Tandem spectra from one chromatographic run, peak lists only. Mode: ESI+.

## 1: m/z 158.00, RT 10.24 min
Major (>20%): m/z 125.0026, 97.0077, 106.9920
Moderate (5-20%): m/z 78.9972, 148.0186

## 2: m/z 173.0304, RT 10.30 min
Major (>20%): m/z 150.0143, 122.0193, 132.0037
Moderate (5-20%): m/z 99.0033, 173.0303

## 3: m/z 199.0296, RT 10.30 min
Major (>20%): m/z 125.0026, 158.0031, 106.9920, 176.0136
Moderate (5-20%): m/z 97.0077, 148.0186
Minor (<5%): m/z 78.9972

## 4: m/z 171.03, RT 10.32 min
Major (>20%): m/z 148.0188, 97.0078, 130.0082, 120.0238
Moderate (5-20%): m/z 78.9973

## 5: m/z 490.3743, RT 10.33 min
Major (>20%): m/z 104.1072, 490.3753
Moderate (5-20%): m/z 132.1021

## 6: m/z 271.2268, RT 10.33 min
Major (>20%): m/z 99.0806, 271.2295, 95.0857, 97.1014, 83.0858, 217.1958, 81.0702, 109.1013, 121.1013, 123.1169, 111.1170, 133.1014, 147.1169, 235.2059, 93.0700, 225.2215, 135.1170, 161.1328

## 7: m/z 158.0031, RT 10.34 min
Major (>20%): m/z 125.0026, 97.0077, 106.9920
Moderate (5-20%): m/z 78.9973, 148.0186

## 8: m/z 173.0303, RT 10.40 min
Major (>20%): m/z 150.0142, 122.0193, 132.0036
Moderate (5-20%): m/z 99.0033, 173.0302

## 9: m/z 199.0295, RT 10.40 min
Major (>20%): m/z 125.0026, 158.0031, 106.9920, 176.0135
Moderate (5-20%): m/z 97.0077, 148.0186

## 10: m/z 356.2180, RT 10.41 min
Major (>20%): m/z 333.2019
Moderate (5-20%): m/z 235.0927, 315.1918, 356.2233, 320.2559, 309.8996
Minor (<5%): m/z 249.1081

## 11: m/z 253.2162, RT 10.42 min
Major (>20%): m/z 81.0702, 95.0856, 109.1014, 83.0859, 97.1012, 123.1167, 217.1950, 161.1325, 107.0857, 127.1118, 133.1013, 147.1171, 85.1014, 119.0856, 135.1169, 93.0701, 188.9728
Moderate (5-20%): m/z 151.1484

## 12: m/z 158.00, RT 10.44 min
Major (>20%): m/z 125.0026, 97.0077, 106.9920
Moderate (5-20%): m/z 78.9972, 148.0185

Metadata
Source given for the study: Pseudonitzschia
MS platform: Q-Exactive
Preparation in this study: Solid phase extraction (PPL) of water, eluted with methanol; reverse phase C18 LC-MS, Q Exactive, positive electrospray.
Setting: coastal seawater site
Material: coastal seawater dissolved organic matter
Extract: unfiltered
Dataset: Pseudonitzschia Metabolomes
MassIVE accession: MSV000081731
